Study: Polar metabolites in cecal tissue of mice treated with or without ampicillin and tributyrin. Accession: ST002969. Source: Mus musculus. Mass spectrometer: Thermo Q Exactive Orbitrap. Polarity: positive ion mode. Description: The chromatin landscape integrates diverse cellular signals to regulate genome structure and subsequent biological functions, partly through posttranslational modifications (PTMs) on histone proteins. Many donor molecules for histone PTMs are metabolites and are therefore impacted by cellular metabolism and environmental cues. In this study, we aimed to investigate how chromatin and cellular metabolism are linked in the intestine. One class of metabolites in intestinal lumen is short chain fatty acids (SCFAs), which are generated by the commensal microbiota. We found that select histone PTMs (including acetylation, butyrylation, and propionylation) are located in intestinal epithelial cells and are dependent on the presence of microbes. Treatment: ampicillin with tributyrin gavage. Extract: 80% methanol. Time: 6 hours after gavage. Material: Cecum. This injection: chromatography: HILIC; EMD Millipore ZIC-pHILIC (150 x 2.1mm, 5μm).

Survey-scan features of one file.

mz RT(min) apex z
62.982 19.17 5.2e6 -
147.113 19.21 1.4e7 1
132.077 19.21 6.4e6 -
130.086 19.21 3.0e6 1
151.626 19.21 1.5e6 -
234.077 19.21 1.4e6 -
184.073 19.21 8.8e5 -
84.081 19.24 1.1e6 1
175.119 19.59 7.3e7 1
176.116 19.59 1.0e6 1
185.127 19.62 3.8e6 -
212.095 19.66 4.2e6 -
188.176 22.66 6.6e6 1
100.112 25.27 1.7e6 -
102.128 26.27 8.9e5 1
88.112 26.57 1.3e6 -
276.196 26.90 1.4e6 1
90.091 27.56 2.0e6 1
